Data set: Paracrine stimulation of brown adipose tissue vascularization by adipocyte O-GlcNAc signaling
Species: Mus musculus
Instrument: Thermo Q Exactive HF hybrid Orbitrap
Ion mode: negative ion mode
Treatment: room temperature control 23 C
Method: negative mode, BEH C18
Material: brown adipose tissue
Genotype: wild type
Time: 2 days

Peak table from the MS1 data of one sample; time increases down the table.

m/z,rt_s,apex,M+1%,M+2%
122.0248,5,1.1e5,-,-
112.9857,6,7.2e4,-,-
105.0193,6,4.0e4,-,-
88.9880,7,1.0e5,-,-
122.0248,7,1.1e5,-,-
146.9614,7,6.5e4,-,-
179.0562,8,1.5e4,-,-
146.9661,9,2.8e5,-,-
146.9614,11,5.9e4,-,-
105.0193,11,4.8e4,-,-
75.0087,11,3.1e5,-,-
130.9923,11,9.2e4,-,-
146.9661,12,2.8e5,-,-
101.0244,13,8.6e4,-,-
105.0193,13,3.8e4,-,-
179.0561,13,1.3e4,-,-
116.0717,14,5.3e4,-,-
112.9857,15,6.4e4,3,-
105.0193,15,3.9e4,-,-
126.9051,17,1.4e5,-,-
158.9786,17,5.2e4,-,-
179.0561,17,1.4e4,-,-
145.0507,17,1.3e4,-,-
161.0457,18,8.8e4,-,-
121.0296,19,4.4e4,-,-
161.0456,20,7.8e4,-,-
145.0507,21,1.5e4,-,-
146.9661,21,2.8e5,-,-
122.0248,22,1.1e5,-,-
101.0244,22,8.5e4,-,-
130.9923,23,8.8e4,-,-
101.0244,23,8.7e4,-,-
75.0087,24,2.8e5,-,-
146.9614,24,6.1e4,-,-
145.0507,26,1.4e4,-,-
158.9787,26,5.3e4,-,-
112.9857,27,6.8e4,-,-
105.0193,27,4.9e4,-,-
122.0248,28,1.0e5,-,-
126.9051,30,1.4e5,-,-
146.9614,31,6.0e4,-,-
172.9579,32,1.3e4,-,-
422.0873,33,3.3e4,-,-
360.9706,33,2.7e4,-,-
587.0971,33,1.9e4,-,-
579.0273,34,7.2e4,-,-
497.0649,34,4.1e4,-,-
264.9517,34,3.7e4,-,-
145.0508,34,1.4e4,-,-
372.9846,35,2.3e5,-,-
71.0136,35,8.6e4,-,-
399.0098,35,6.4e4,-,-
303.0832,35,3.9e4,-,-
191.0264,35,2.8e4,-,-
289.9365,35,2.1e4,-,-
374.0493,35,2.0e4,-,-
159.0107,35,2.0e4,-,-
289.0674,35,1.6e4,-,-
285.0726,35,1.6e4,-,-
102.0559,35,2.1e5,-,-
247.0571,35,9.5e4,-,-
388.0651,35,6.6e4,-,-
229.0465,35,5.2e4,-,-
166.9752,35,4.0e4,-,-
195.9922,36,2.7e5,-,-
184.9858,36,1.9e5,-,-
326.9797,36,1.4e5,-,-
387.0007,36,1.3e5,-,-
261.0726,36,1.1e5,-,-
393.0442,36,8.9e4,-,-
456.0677,36,6.3e4,-,-
154.9753,36,6.1e4,-,-
346.0544,36,5.5e4,-,-
138.9709,36,5.1e4,-,-
332.1098,36,2.7e4,-,-
489.0415,36,2.2e5,-,-
549.0620,36,2.1e5,-,-
116.9831,36,1.9e5,-,-
319.0437,36,1.8e5,-,-
454.9761,36,1.5e5,-,-
271.9999,36,1.4e5,-,-
316.0439,36,1.4e5,-,-
112.9374,36,1.2e5,-,-
330.0597,36,1.2e5,-,-
387.0922,36,1.2e5,-,-
333.5170,36,8.8e4,-,-
387.0810,36,8.1e4,-,-
207.0147,36,7.8e4,-,-
629.1365,36,6.8e4,-,-
286.0333,36,6.2e4,-,-
451.0490,36,6.1e4,-,-
429.0204,36,6.0e4,-,-
97.9595,36,4.5e4,-,-
152.9866,36,3.5e4,-,-
237.9888,37,3.0e5,-,-
203.0675,37,2.8e5,-,-
196.9509,37,2.7e5,-,-
230.0072,37,2.6e5,-,-
533.0678,37,2.3e5,-,-
178.9404,37,2.1e5,-,-
233.0779,37,2.1e5,-,-
398.0263,37,2.0e5,-,-
371.0152,37,1.8e5,-,-
224.0234,37,1.8e5,-,-
231.0275,37,1.8e5,-,-
402.9950,37,1.8e5,-,-
260.0886,37,1.7e5,-,-
266.9675,37,1.6e5,-,-
268.9833,37,1.6e5,-,-
668.0421,37,1.4e5,-,-
138.9804,37,1.4e5,-,-
190.0182,37,1.4e5,-,-
144.0669,37,1.3e5,-,-
219.0622,37,1.3e5,-,-
185.0570,37,1.2e5,-,-
118.9988,37,1.2e5,-,-
213.0043,37,1.1e5,-,-
368.0519,37,1.0e5,-,-
201.0518,37,1.0e5,-,-
189.0519,37,1.0e5,-,-
290.0992,37,1.0e5,-,-
186.9651,37,9.7e4,-,-
535.0366,37,9.5e4,-,-
272.0539,37,9.2e4,-,-
223.0014,37,8.9e4,-,-
360.0703,37,8.6e4,-,-
265.9976,37,8.5e4,-,-
204.9990,37,8.5e4,-,-
72.9931,37,8.3e4,-,-
259.3072,37,8.2e4,-,-
142.0511,37,8.0e4,-,-
262.0026,37,7.8e4,-,-
246.0732,37,7.7e4,-,-
502.0903,37,7.3e4,-,-
80.9635,37,7.2e4,-,-
348.5226,37,6.9e4,-,-
168.9637,37,5.8e4,-,-
392.0601,37,5.8e4,-,-
201.0171,37,5.8e4,-,-
174.0410,37,3.1e5,-,-
299.0045,37,2.6e5,-,-
306.0768,37,2.1e5,-,-
199.8051,37,2.0e5,-,-
117.0195,37,2.0e5,-,-
243.0986,37,1.9e5,-,-
523.0768,37,1.8e5,-,-
160.8422,37,1.8e5,-,-
306.0516,37,1.6e5,-,-
208.9623,37,1.5e5,-,-
243.0276,37,1.5e5,-,-
305.5705,37,1.5e5,-,-
217.0829,37,1.4e5,-,-
462.0822,37,1.3e5,-,-
170.0461,37,1.3e5,-,-
247.0936,37,1.2e5,-,-
274.1044,37,1.2e5,-,-
316.0803,37,1.1e5,-,-
274.1407,37,1.1e5,-,-
239.0344,37,1.1e5,-,-
182.0131,37,1.1e5,-,-
103.0038,37,1.1e5,-,-
209.0303,37,9.8e4,-,-
228.0279,37,8.1e4,-,-
462.0666,37,7.4e4,-,-
154.9988,37,6.9e4,-,-
302.0648,37,6.7e4,-,-
136.8919,37,6.3e4,-,-
204.0515,37,5.3e4,-,-
354.0266,38,3.0e5,-,-
307.0734,38,2.7e5,-,-
414.0477,38,1.9e5,-,-
223.9802,38,1.8e5,-,-
114.0198,38,1.6e5,-,-
253.0499,38,1.4e5,-,-
612.1166,38,1.3e5,-,-
298.0238,38,1.3e5,-,-
291.0834,38,1.3e5,-,-
162.8393,38,1.2e5,-,-
303.0325,38,1.2e5,-,-
218.0783,38,9.6e4,-,-
251.0521,38,9.0e4,-,-
163.0251,38,8.2e4,-,-
280.0133,38,7.7e4,-,-
278.0879,38,6.9e4,-,-
447.0589,38,2.5e5,-,-
123.6269,38,2.3e5,-,-
181.0290,38,1.9e5,-,-
94.9809,38,1.8e5,-,-
161.0569,38,1.7e5,-,-
243.0385,38,1.5e5,-,-
533.1050,38,1.1e5,-,-
236.0775,38,1.0e5,-,-
302.9843,38,7.2e4,-,-
141.0196,38,6.6e4,-,-
194.0130,38,6.5e4,-,-
106.9809,39,2.1e5,-,-
113.0358,39,2.1e5,-,-
411.0747,39,2.1e5,-,-
226.0390,39,2.0e5,-,-
82.9542,39,1.9e5,-,-
